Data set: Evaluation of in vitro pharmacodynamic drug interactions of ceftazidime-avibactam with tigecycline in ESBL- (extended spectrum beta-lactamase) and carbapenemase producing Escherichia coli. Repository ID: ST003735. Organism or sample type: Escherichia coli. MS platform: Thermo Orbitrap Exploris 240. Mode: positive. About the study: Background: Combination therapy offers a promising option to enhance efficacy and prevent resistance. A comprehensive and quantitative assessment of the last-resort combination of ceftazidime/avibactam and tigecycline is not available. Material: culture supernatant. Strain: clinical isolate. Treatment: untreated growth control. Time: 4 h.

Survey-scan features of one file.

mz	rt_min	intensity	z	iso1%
178.068	1.58	3.4e6	-	-
163.123	1.58	9.4e5	-	-
262.237	1.58	6.1e5	-	-
86.060	1.60	6.3e5	-	-
243.149	1.61	2.1e6	1	17
494.811	1.61	1.3e6	1	16
171.113	1.61	8.4e5	-	-
603.359	1.63	2.5e6	1	34
381.163	1.63	1.4e6	-	-
397.137	1.63	1.1e6	-	-
341.170	1.63	9.9e5	-	-
686.396	1.63	6.3e5	1	36
243.170	1.64	2.4e6	-	-
280.165	1.64	1.7e6	1	19
359.217	1.64	1.2e6	-	-
603.395	1.64	5.1e5	-	-
340.223	1.66	5.2e6	-	-
257.149	1.66	4.3e6	1	15
271.165	1.66	3.3e6	-	-
329.207	1.66	2.5e6	-	-
416.239	1.66	1.7e6	-	-
363.191	1.66	1.4e6	-	-
279.132	1.66	8.6e5	-	-
589.379	1.66	8.6e5	-	-
169.097	1.66	7.3e5	-	-
386.207	1.66	7.0e5	-	-
298.176	1.66	5.8e5	-	-
437.275	1.66	5.1e5	-	-
355.165	1.67	5.8e6	-	-
552.338	1.67	5.1e6	-	-
344.217	1.67	3.9e6	1	20
315.191	1.67	3.4e6	-	-
345.202	1.67	2.3e6	-	-
305.149	1.67	1.7e6	-	-
349.175	1.67	1.7e6	-	-
347.196	1.67	1.6e6	-	-
411.260	1.67	1.5e6	1	28
202.216	1.67	1.5e6	-	-
414.259	1.67	1.5e6	-	-
377.170	1.67	1.4e6	-	-
402.238	1.67	1.4e6	-	-
400.244	1.67	1.3e6	-	-
313.175	1.67	1.2e6	-	-
228.123	1.67	1.1e6	-	-
323.160	1.67	1.1e6	-	-
285.181	1.67	9.5e5	-	-
214.107	1.67	8.3e5	-	-
442.254	1.67	6.5e5	-	-
140.070	1.67	5.5e5	-	-
398.228	1.67	5.1e5	-	-
478.254	1.67	5.0e5	-	-
183.091	1.69	6.5e6	-	-
324.191	1.69	6.4e6	-	-
197.128	1.69	5.5e6	1	13
72.081	1.69	5.0e6	-	-
291.134	1.69	5.0e6	-	-
247.111	1.69	4.8e6	-	-
225.123	1.69	4.8e6	1	13
386.228	1.69	4.5e6	-	-
390.202	1.69	4.3e6	-	-
485.260	1.69	4.2e6	-	-
328.186	1.69	4.1e6	1	17
211.107	1.69	4.1e6	-	-
261.090	1.69	3.9e6	-	-
618.312	1.69	3.2e6	-	-
150.058	1.69	3.1e6	-	-
298.118	1.69	3.0e6	-	-
290.113	1.69	3.0e6	-	-
343.186	1.69	2.9e6	-	-
183.113	1.69	2.8e6	-	-
189.102	1.69	2.8e6	-	-
669.380	1.69	2.7e6	-	-
370.197	1.69	2.7e6	-	-
457.265	1.69	2.4e6	-	-
413.239	1.69	2.3e6	-	-
242.150	1.69	2.3e6	-	-
158.117	1.69	2.3e6	-	-
378.148	1.69	2.2e6	-	-
338.207	1.69	2.2e6	-	-
683.433	1.69	2.1e6	-	-
330.202	1.69	2.0e6	-	-
293.149	1.69	2.0e6	-	-
372.212	1.69	1.9e6	-	-
365.170	1.69	1.9e6	-	-
381.213	1.69	1.9e6	-	-
602.285	1.69	1.9e6	-	-
326.171	1.69	1.9e6	-	-
301.175	1.69	1.8e6	-	-
172.097	1.69	1.7e6	-	-
570.349	1.69	1.7e6	-	-
137.107	1.69	1.7e6	-	-
208.097	1.69	1.7e6	-	-
346.175	1.69	1.6e6	-	-
364.184	1.69	1.6e6	-	-
570.313	1.69	1.5e6	-	-
402.223	1.69	1.4e6	-	-
97.039	1.69	1.4e6	-	-
337.175	1.69	1.4e6	-	-
167.081	1.69	1.3e6	-	-
408.212	1.69	1.2e6	-	-
